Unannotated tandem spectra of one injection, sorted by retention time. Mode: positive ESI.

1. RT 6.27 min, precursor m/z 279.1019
mass, Int.
57.0719, 3
67.0562, 3
81.0723, 6
95.0885, 3
107.0687, 2
109.1043, 2
121.0318, 2
149.0279, 48
173.0568, 7
182.8528, 2
201.0520, 30
219.0634, 37
239.9956, 2
279.1018, 100

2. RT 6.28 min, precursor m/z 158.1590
mass, Int.
55.9363, 4
56.0515, 7
57.0719, 18
69.0720, 5
70.0673, 5
72.9394, 3
86.0989, 4
102.0587, 3
102.0945, 42
112.1153, 20
117.9617, 2
128.9543, 6
146.9655, 3
158.1588, 100

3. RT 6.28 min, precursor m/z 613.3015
mass, Int.
105.0732, 12
126.0258, 82
159.1219, 15
199.1540, 14
208.0701, 14
209.1389, 23
213.1702, 14
227.1500, 18
319.2516, 22
337.2624, 37
462.2809, 100
480.2918, 57
498.3032, 45
516.3143, 16

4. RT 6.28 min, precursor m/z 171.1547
mass, Int.
55.0562, 21
72.0466, 100
83.0880, 27
89.0736, 91
111.0838, 6
171.1544, 96

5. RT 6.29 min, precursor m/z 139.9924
mass, Int.
57.9368, 20
58.0670, 20
107.5659, 5
116.9755, 100

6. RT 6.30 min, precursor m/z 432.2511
mass, Int.
57.0354, 3
67.0561, 3
69.0356, 7
79.0567, 3
85.0308, 5
91.0569, 3
93.0726, 18
103.0573, 3
105.0731, 100
111.0474, 3
121.0685, 30
129.0585, 4
267.1302, 5
387.1894, 6

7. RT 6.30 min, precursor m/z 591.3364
mass, Int.
67.0563, 5
79.0568, 4
81.0725, 6
136.0800, 13
164.0758, 15
180.1069, 4
211.1285, 5
343.1335, 5
343.1751, 100
358.3413, 4
359.0666, 5
466.2468, 8
582.4452, 6
591.3336, 45

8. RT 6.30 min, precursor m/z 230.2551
mass, Int.
57.0718, 99
58.0671, 67
62.0621, 9
69.0718, 4
109.0682, 5
120.9685, 4
121.9763, 7
127.0785, 4
141.0950, 19
188.1624, 4
195.1435, 6
207.8733, 4
213.1552, 24
230.2546, 100

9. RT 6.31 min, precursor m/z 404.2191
mass, Int.
55.0561, 3
69.0357, 15
79.0565, 3
83.0516, 3
85.0310, 3
91.0569, 4
93.0727, 19
105.0731, 100
119.0529, 3
121.0685, 36
129.0585, 4
147.0694, 4
267.1307, 4
387.1906, 3

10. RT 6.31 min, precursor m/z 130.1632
mass, Int.
51.0739, 1
57.0719, 11
67.0566, 1
74.0259, 9
74.0986, 9
78.0011, 5
84.0834, 3
85.0671, 2
86.0990, 2
87.0066, 22
88.1148, 54
96.0124, 2
113.9670, 4
130.1631, 100

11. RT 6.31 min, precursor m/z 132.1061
mass, Int.
69.0720, 5
86.0990, 100
88.0069, 33
89.0046, 21
97.0125, 14
98.0103, 8
115.9675, 6
117.9631, 3
132.1060, 3

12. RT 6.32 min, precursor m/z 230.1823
mass, Int.
57.0718, 100
58.0671, 11
69.0720, 4
99.0834, 10
121.9762, 6
141.0951, 20
165.9672, 3
195.1437, 6
213.1547, 29

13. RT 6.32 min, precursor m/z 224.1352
mass, Int.
58.0671, 16
60.0828, 9
79.0566, 20
91.0570, 17
93.0727, 71
95.0518, 5
113.9670, 14
119.0527, 5
121.0684, 21
141.9634, 7
159.9742, 9
165.0597, 39
200.9786, 5
224.1348, 100

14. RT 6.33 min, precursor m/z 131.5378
mass, Int.
69.0719, 6
79.0012, 4
86.0990, 100
88.0069, 43
97.0125, 19
115.9674, 7
116.9756, 2

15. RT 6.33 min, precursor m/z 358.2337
mass, Int.
57.0718, 100
93.0725, 8
95.0884, 9
109.0680, 9
119.0891, 9
133.1055, 7
137.0637, 13
193.1273, 14
221.1236, 14
239.1356, 30
249.1913, 10
267.2035, 19
277.1866, 13
295.1996, 54

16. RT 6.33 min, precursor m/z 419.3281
mass, Int.
57.0718, 44
71.0877, 99
85.1037, 57
99.0836, 7
105.0737, 6
119.0892, 5
121.0312, 6
149.0279, 100
167.0397, 7
275.1470, 6
332.6599, 7

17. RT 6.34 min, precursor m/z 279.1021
mass, Int.
55.0561, 2
67.0562, 14
81.0723, 12
95.0883, 9
107.0891, 2
109.1044, 3
128.0646, 3
149.0279, 44
173.0568, 6
201.0527, 29
219.0633, 40
222.9425, 2
259.1407, 2
279.1015, 100

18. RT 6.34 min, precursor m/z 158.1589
mass, Int.
55.9362, 5
56.0514, 13
57.0718, 22
69.0718, 7
86.0987, 8
95.0881, 4
102.0579, 12
102.0946, 46
112.1156, 25
127.9808, 4
135.9500, 6
158.1587, 100

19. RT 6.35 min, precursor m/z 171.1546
mass, Int.
55.0561, 26
72.0465, 96
77.0450, 3
83.0880, 32
89.0735, 83
100.1150, 3
148.9820, 3
171.1544, 100

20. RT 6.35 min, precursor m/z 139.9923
mass, Int.
57.9367, 28
58.0671, 26
60.0368, 4
69.0720, 8
83.0628, 10
116.9755, 100

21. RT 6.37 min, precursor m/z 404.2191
mass, Int.
57.0355, 2
69.0357, 13
83.0514, 3
85.0309, 3
91.0570, 3
93.0727, 17
105.0731, 100
111.0474, 4
119.0526, 3
121.0684, 37
129.0586, 5
147.0696, 5
267.1297, 3
387.1891, 5

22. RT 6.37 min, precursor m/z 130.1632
mass, Int.
56.9176, 1
57.0718, 8
70.0672, 2
74.0259, 10
74.0987, 12
78.0011, 13
84.0832, 3
86.0993, 2
87.0066, 47
88.1147, 45
95.8837, 2
96.0122, 4
113.9675, 8
130.1630, 100

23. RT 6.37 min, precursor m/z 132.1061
mass, Int.
69.0720, 7
86.0990, 100
88.0069, 39
89.0045, 20
97.0124, 15
98.0102, 9
115.9675, 8
116.9751, 2
117.9631, 4
132.1057, 3

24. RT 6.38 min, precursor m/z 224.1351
mass, Int.
58.0671, 13
60.0827, 9
79.0565, 24
91.0569, 18
93.0726, 70
95.0519, 6
113.9671, 17
119.0524, 9
121.0683, 22
141.9629, 9
150.0312, 7
159.9738, 10
165.0594, 39
224.1346, 100

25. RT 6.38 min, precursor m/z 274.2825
mass, Int.
55.0561, 14
57.0718, 11
60.0464, 100
67.0563, 10
69.0719, 9
70.0673, 8
81.0723, 15
83.0880, 10
95.0883, 22
123.1203, 6
226.2591, 11
238.2598, 10
256.2708, 55
274.2818, 70

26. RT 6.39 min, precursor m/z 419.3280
mass, Int.
57.0718, 49
71.0877, 100
76.0547, 6
81.0723, 7
85.1037, 45
97.0677, 7
105.0731, 6
127.1518, 15
149.0279, 83
197.9787, 7
229.1145, 6
324.2642, 7
358.6747, 7

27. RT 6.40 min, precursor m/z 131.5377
mass, Int.
69.0720, 7
79.0014, 4
86.0990, 100
88.0069, 59
97.0125, 27
115.9676, 10
116.9753, 3

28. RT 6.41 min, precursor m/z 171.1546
mass, Int.
55.0562, 23
69.0720, 6
72.0466, 98
83.0879, 32
89.0736, 98
89.9422, 4
94.1223, 3
111.0836, 4
125.0997, 4
171.1542, 100

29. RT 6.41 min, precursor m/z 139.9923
mass, Int.
57.9367, 27
58.0672, 23
68.8971, 5
75.9673, 5
80.0527, 5
83.0630, 8
116.9754, 100

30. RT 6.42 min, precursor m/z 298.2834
mass, Int.
55.0561, 16
56.0514, 15
67.0563, 14
69.0720, 9
79.0566, 4
81.0723, 14
82.0674, 6
83.0879, 7
93.0728, 6
95.0883, 11
109.1043, 4
250.2600, 6
262.2620, 4
280.2715, 100

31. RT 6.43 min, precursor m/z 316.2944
mass, Int.
55.0561, 8
56.0513, 6
60.0464, 100
67.0563, 14
69.0719, 5
79.0565, 6
81.0722, 14
83.0881, 8
93.0729, 6
95.0882, 10
109.1043, 7
280.2722, 9
298.2837, 12
316.2937, 63

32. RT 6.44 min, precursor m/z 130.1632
mass, Int.
57.0718, 7
74.0259, 7
74.0986, 12
78.0010, 9
84.0834, 4
85.0669, 2
86.0093, 2
86.0989, 1
87.0066, 42
88.1147, 43
96.0121, 3
98.8645, 2
113.9672, 7
130.1630, 100

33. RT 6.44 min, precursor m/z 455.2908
mass, Int.
55.0562, 8
57.0354, 11
57.0717, 6
67.0565, 6
69.0721, 6
81.0723, 8
83.0878, 9
95.0881, 5
97.1040, 6
98.9872, 100
109.1044, 6
155.0149, 83
173.0260, 13
229.0534, 20

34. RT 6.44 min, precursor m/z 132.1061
mass, Int.
69.0720, 5
79.0012, 2
86.0989, 100
88.0068, 46
89.0046, 27
97.0125, 21
98.0102, 13
115.9676, 8
116.9754, 3
117.9631, 5
132.1054, 2

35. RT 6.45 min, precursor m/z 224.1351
mass, Int.
58.0671, 15
60.0828, 8
79.0566, 21
91.0569, 19
93.0727, 73
97.9716, 5
113.9671, 17
119.0526, 8
121.0685, 22
141.9631, 9
155.9795, 5
159.9740, 11
165.0596, 36
224.1347, 100

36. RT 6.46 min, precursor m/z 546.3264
mass, Int.
55.0560, 12
81.0723, 18
93.0726, 10
95.0882, 15
97.1040, 12
105.0731, 11
107.0889, 13
119.0893, 15
143.0892, 10
145.1059, 19
159.1209, 12
395.3065, 23
413.3163, 100
466.3657, 51

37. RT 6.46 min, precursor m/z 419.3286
mass, Int.
57.0718, 52
71.0876, 100
85.1038, 46
95.0884, 6
149.0277, 85

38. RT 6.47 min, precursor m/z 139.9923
mass, Int.
57.9367, 31
58.0671, 26
83.0629, 7
96.0364, 5
112.1394, 5
116.9754, 100

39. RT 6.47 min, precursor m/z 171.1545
mass, Int.
55.0561, 20
72.0465, 97
83.0879, 29
89.0736, 85
94.0929, 3
97.0671, 3
100.1152, 4
109.0324, 3
171.1542, 100

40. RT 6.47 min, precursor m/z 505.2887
mass, Int.
67.0563, 30
76.0238, 100
79.0565, 32
81.0722, 27
91.0568, 49
93.0726, 29
95.0884, 26
105.0729, 29
116.0198, 40
117.0735, 24
119.0892, 24
131.0895, 21
162.0267, 92
179.0538, 82

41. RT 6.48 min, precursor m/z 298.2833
mass, Int.
55.0561, 15
56.0514, 9
67.0563, 19
69.0720, 12
79.0565, 6
81.0723, 13
82.0676, 7
91.0569, 5
93.0727, 5
95.0883, 12
109.1044, 5
134.0723, 7
280.2416, 7
280.2717, 100

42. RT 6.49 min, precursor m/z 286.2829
mass, Int.
55.0561, 15
56.0514, 17
57.0718, 7
67.0565, 12
69.0720, 12
79.0564, 6
81.0723, 9
82.0676, 6
83.0880, 7
93.0725, 6
95.0882, 8
238.2594, 13
250.2597, 9
268.2711, 100

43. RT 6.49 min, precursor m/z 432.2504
mass, Int.
69.0356, 13
81.0723, 10
83.0517, 6
93.0728, 16
95.0883, 9
105.0730, 100
107.0885, 18
111.0474, 8
119.0891, 60
121.0687, 21
133.0688, 50
134.0723, 20
135.0847, 17
147.0692, 6

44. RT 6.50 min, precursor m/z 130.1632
mass, Int.
57.0718, 11
66.9282, 1
74.0258, 8
74.0985, 11
78.0011, 8
84.0832, 2
85.0287, 1
86.0089, 2
86.0987, 2
87.0066, 40
88.1147, 48
96.0119, 2
113.9672, 9
130.1629, 100

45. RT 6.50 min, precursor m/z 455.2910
mass, Int.
55.0561, 7
57.0354, 13
57.0719, 6
67.0564, 6
69.0719, 10
81.0723, 9
83.0880, 12
95.0883, 11
97.1038, 5
98.9871, 100
121.1050, 5
155.0150, 94
173.0265, 11
229.0536, 22

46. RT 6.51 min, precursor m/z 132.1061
mass, Int.
69.0719, 7
86.0989, 100
88.0068, 40
89.0046, 25
97.0125, 18
98.0101, 10
115.9677, 7
116.9749, 2
117.9629, 3
118.9709, 2
132.1058, 3

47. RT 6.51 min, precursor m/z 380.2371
mass, Int.
69.0721, 21
75.0286, 65
92.0555, 22
95.0882, 9
111.1202, 13
123.0844, 8
139.1161, 9
151.0798, 100
177.0957, 7
191.1118, 31
205.1277, 9
230.1640, 54
271.1777, 12
380.2363, 20

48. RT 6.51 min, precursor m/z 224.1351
mass, Int.
58.0671, 14
60.0828, 12
79.0566, 21
91.0569, 20
93.0727, 80
95.0518, 5
97.9713, 5
113.9671, 20
119.0524, 9
121.0684, 25
141.9629, 13
159.9738, 12
165.0596, 39
224.1346, 100

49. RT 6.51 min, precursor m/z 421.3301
mass, Int.
57.0718, 19
125.0749, 3
126.0584, 2
209.1350, 6
218.1352, 2
275.1838, 4
292.2110, 5
293.1953, 3
302.1946, 10
376.2702, 100
421.3285, 6

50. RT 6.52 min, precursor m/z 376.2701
mass, Int.
51.9221, 1
57.0718, 35
125.0745, 3
126.0584, 4
126.1295, 1
208.1516, 1
209.1349, 8
218.1350, 3
219.1199, 2
275.1822, 4
292.2116, 6
293.1951, 7
302.1958, 14
376.2703, 100

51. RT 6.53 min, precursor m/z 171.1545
mass, Int.
55.0561, 20
69.0721, 4
72.0465, 100
83.0879, 31
89.0736, 91
111.0840, 3
141.1290, 3
159.8467, 3
171.1542, 98

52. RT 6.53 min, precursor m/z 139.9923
mass, Int.
57.9367, 25
58.0671, 18
70.0673, 8
98.9641, 6
116.9754, 100

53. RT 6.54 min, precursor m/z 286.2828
mass, Int.
55.0562, 13
56.0514, 10
67.0563, 9
67.9186, 7
69.0720, 11
71.0874, 9
81.0724, 11
83.0881, 8
225.1216, 7
228.2876, 7
238.2587, 13
244.2658, 7
266.2056, 7
268.2711, 100

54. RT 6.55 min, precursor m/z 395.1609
mass, Int.
57.0718, 12
58.0752, 4
107.0523, 100
149.0640, 5
153.0592, 19
177.0600, 22
183.0708, 13
195.0711, 42
207.0719, 4
283.1045, 4
289.1155, 24
301.1158, 55
377.2737, 51
378.2759, 23

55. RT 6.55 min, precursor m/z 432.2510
mass, Int.
69.0356, 13
81.0722, 7
83.0517, 7
93.0725, 13
95.0884, 9
105.0731, 100
107.0885, 15
119.0891, 48
121.0686, 24
133.0688, 27
134.0722, 7
135.0847, 13
307.2724, 9
387.1934, 7

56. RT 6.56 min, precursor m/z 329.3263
mass, Int.
57.0718, 11
58.0672, 3
67.0563, 3
69.0721, 2
71.0878, 8
81.0722, 3
85.1036, 4
95.0883, 6
98.9872, 23
125.1002, 2
268.2713, 100
329.3259, 24

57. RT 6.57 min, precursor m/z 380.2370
mass, Int.
69.0720, 15
75.0285, 67
81.0721, 8
92.0555, 21
95.0883, 12
111.1202, 8
123.0844, 8
151.0799, 100
177.0962, 7
191.1126, 33
230.1643, 51
271.1768, 8
289.1877, 7
380.2366, 25

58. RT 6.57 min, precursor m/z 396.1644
mass, Int.
107.0524, 100
108.0558, 26
153.0594, 17
154.0626, 6
177.0602, 17
178.0641, 8
183.0707, 11
195.0712, 33
196.0744, 17
289.1158, 13
290.1196, 17
301.1156, 21
302.1196, 36
378.2758, 8

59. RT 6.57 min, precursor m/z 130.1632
mass, Int.
51.9277, 1
57.0527, 1
57.0719, 7
74.0258, 7
74.0987, 13
78.0013, 9
84.0836, 2
86.0989, 3
87.0067, 32
88.1147, 46
96.0119, 2
113.9672, 6
130.1630, 100

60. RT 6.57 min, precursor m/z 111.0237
mass, Int.
55.0561, 3
70.0673, 8
70.9159, 2
79.0012, 6
87.0067, 5
88.0068, 100
97.0125, 44

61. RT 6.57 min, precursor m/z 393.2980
mass, Int.
57.0718, 20
107.0523, 14
121.0319, 5
147.0483, 8
149.0279, 9
167.0389, 16
179.0392, 70
197.0503, 15
209.1348, 5
287.0997, 29
293.1942, 4
299.1002, 44
302.1959, 6
376.2702, 100

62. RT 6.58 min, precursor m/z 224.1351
mass, Int.
58.0671, 12
60.0828, 8
79.0565, 21
91.0569, 19
93.0727, 68
113.9671, 22
119.0526, 6
121.0685, 20
141.9628, 7
155.9797, 5
159.9738, 12
165.0596, 33
200.9783, 5
224.1347, 100

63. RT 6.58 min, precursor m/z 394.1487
mass, Int.
57.0718, 33
107.0523, 22
147.0484, 12
149.0278, 17
167.0386, 19
179.0392, 100
180.0426, 45
197.0505, 24
287.0998, 36
288.1037, 30
299.1004, 33
300.1037, 57
376.2705, 97
377.2736, 76

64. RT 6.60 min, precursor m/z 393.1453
mass, Int.
57.0719, 4
79.0565, 4
95.0521, 3
107.0524, 21
121.0322, 6
147.0487, 11
149.0280, 14
167.0388, 21
179.0392, 100
197.0502, 21
205.0554, 3
287.0999, 48
299.1003, 68
376.2701, 15

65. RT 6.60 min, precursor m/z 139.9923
mass, Int.
57.9368, 28
58.0671, 18
97.0677, 5
116.9754, 100

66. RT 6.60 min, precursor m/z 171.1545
mass, Int.
55.0562, 20
72.0466, 97
83.0882, 28
89.0735, 89
100.1150, 5
110.9709, 3
171.1542, 100

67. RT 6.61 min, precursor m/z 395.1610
mass, Int.
91.0571, 3
107.0523, 100
147.0487, 3
149.0640, 4
153.0592, 21
165.0603, 2
177.0599, 21
183.0706, 13
195.0711, 39
207.0714, 4
247.1026, 2
283.1053, 3
289.1153, 25
301.1158, 56

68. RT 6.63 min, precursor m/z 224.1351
mass, Int.
58.0671, 13
60.0828, 7
79.0566, 23
91.0570, 17
93.0727, 67
113.9672, 21
119.0526, 7
121.0684, 24
131.9780, 5
141.9629, 12
155.9793, 5
159.9738, 10
165.0596, 37
224.1347, 100

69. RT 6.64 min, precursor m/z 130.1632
mass, Int.
57.0718, 8
57.0742, 1
74.0259, 7
74.0986, 14
78.0009, 7
84.0469, 2
84.0832, 4
86.0089, 1
86.0988, 2
87.0066, 25
88.1147, 44
113.9671, 4
130.1630, 100

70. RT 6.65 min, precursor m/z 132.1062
mass, Int.
69.0721, 7
86.0990, 100
88.0069, 37
89.0046, 19
97.0125, 21
98.0102, 9
115.9677, 6
117.9628, 3
132.1058, 3

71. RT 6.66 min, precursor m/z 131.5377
mass, Int.
69.0720, 5
79.0013, 3
86.0990, 100
88.0069, 55
97.0125, 21
115.9676, 8
116.9753, 4

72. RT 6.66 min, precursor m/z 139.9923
mass, Int.
57.9366, 33
58.0670, 37
75.0094, 6
83.0626, 11
109.1180, 7
116.9753, 100

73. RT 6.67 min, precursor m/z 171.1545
mass, Int.
55.0561, 20
62.0392, 3
63.0759, 3
72.0465, 96
83.0880, 28
89.0736, 95
116.8443, 3
168.1056, 4
171.1542, 100

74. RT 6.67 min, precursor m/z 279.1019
mass, Int.
55.0563, 2
57.0718, 2
67.0563, 6
69.0720, 2
81.0724, 6
95.0882, 3
97.0673, 2
121.0317, 2
128.0660, 2
149.0279, 38
173.0566, 7
201.0525, 31
219.0637, 41
279.1014, 100

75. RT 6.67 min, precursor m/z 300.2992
mass, Int.
55.0562, 12
56.0514, 14
57.0719, 8
67.0563, 9
69.0719, 11
71.0875, 5
81.0723, 8
83.0881, 5
93.0726, 4
95.0884, 5
109.1048, 4
252.2760, 8
264.2767, 8
282.2874, 100

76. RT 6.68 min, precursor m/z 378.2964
mass, Int.
55.0562, 31
57.0355, 39
67.0563, 31
69.0720, 33
81.0724, 24
83.0879, 24
85.0672, 27
95.0883, 31
97.0678, 35
99.0470, 20
121.1047, 19
287.2305, 34
325.2466, 72
343.2575, 100

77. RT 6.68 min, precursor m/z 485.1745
mass, Int.
107.0523, 60
109.0317, 34
121.0683, 17
165.0231, 63
177.0235, 81
183.0343, 17
195.0346, 81
253.0568, 14
271.0683, 20
273.0836, 14
285.0841, 27
297.0846, 46
379.1283, 53
391.1285, 100

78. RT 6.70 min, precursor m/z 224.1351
mass, Int.
56.9441, 5
58.0671, 15
60.0828, 8
79.0566, 22
91.0569, 16
93.0727, 66
97.9718, 7
113.9671, 20
119.0527, 8
121.0685, 21
141.9630, 10
159.9738, 12
165.0595, 34
224.1347, 100

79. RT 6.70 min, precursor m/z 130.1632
mass, Int.
57.0719, 8
74.0223, 1
74.0258, 7
74.0986, 12
78.0012, 5
84.0832, 5
86.0988, 3
87.0067, 28
88.1147, 46
96.0124, 2
113.9670, 6
130.1629, 100

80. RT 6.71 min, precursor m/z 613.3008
mass, Int.
95.0883, 11
119.0893, 12
126.0257, 72
159.1214, 15
199.1541, 16
208.0700, 13
209.1388, 23
227.1495, 16
319.2510, 22
337.2626, 32
462.2807, 100
480.2915, 61
498.3030, 40
516.3142, 17

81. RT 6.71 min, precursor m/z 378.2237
mass, Int.
55.0561, 19
57.0718, 16
67.0562, 22
69.0720, 26
81.0723, 27
83.0879, 24
95.0883, 26
97.0675, 16
109.1045, 19
121.1043, 17
135.1211, 16
287.2303, 27
325.2467, 62
343.2573, 100

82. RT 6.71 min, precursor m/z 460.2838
mass, Int.
69.0356, 5
91.0569, 3
107.0887, 13
119.0891, 100
135.0845, 19
281.1471, 4
415.2231, 7

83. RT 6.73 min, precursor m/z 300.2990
mass, Int.
55.0561, 11
56.0514, 14
57.0718, 6
67.0563, 10
69.0720, 9
79.0565, 6
81.0723, 9
83.0879, 6
93.0726, 4
95.0883, 6
97.1041, 4
252.2759, 10
264.2761, 8
282.2874, 100

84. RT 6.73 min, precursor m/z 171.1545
mass, Int.
55.0562, 18
72.0466, 100
83.0879, 25
89.0736, 93
123.0258, 3
130.9699, 4
147.1649, 4
171.1544, 95

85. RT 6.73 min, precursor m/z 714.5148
mass, Int.
55.0561, 7
56.0515, 11
57.0718, 4
67.0563, 7
69.0720, 6
71.0877, 4
81.0723, 5
83.0880, 4
95.0883, 7
119.0892, 7
252.2761, 12
264.2766, 6
282.2876, 100
300.2987, 15

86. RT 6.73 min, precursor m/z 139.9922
mass, Int.
57.9367, 30
58.0671, 27
70.0673, 6
83.0630, 7
116.9755, 100
126.9714, 8

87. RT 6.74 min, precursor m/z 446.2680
mass, Int.
55.0561, 4
69.0358, 5
81.0723, 3
91.0569, 6
95.0882, 3
107.0887, 20
111.0474, 4
119.0892, 100
133.0690, 3
135.0845, 22
147.0696, 3
149.1006, 7
189.1337, 4
415.2225, 7

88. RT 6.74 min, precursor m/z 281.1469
mass, Int.
55.0562, 11
57.0355, 16
61.0305, 11
69.0356, 50
83.0514, 10
85.0310, 18
91.0416, 10
95.0884, 11
105.0732, 8
107.0887, 85
119.0885, 9
129.0585, 16
135.0844, 100
147.0695, 15

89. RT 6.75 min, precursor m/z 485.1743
mass, Int.
107.0525, 63
109.0317, 34
121.0685, 21
165.0232, 66
177.0236, 88
195.0349, 79
271.0683, 20
273.0836, 18
285.0839, 21
297.0846, 36
313.2815, 34
379.1280, 72
391.1284, 100
467.3281, 19

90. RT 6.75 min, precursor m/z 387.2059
mass, Int.
55.0562, 7
57.0718, 17
71.0514, 14
83.0517, 22
101.0626, 6
105.0729, 24
175.0209, 100
200.7608, 4
231.0847, 10
275.0755, 12
299.6990, 5
331.1401, 96
345.2774, 5
387.2045, 28

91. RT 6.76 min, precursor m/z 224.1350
mass, Int.
58.0671, 14
60.0828, 7
79.0565, 24
91.0570, 17
93.0727, 68
97.9717, 5
113.9672, 20
119.0527, 8
121.0685, 27
141.9631, 13
155.9796, 5
159.9741, 14
165.0597, 40
224.1348, 100

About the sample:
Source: Mus musculus
Mass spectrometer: Q Exactive
Dataset: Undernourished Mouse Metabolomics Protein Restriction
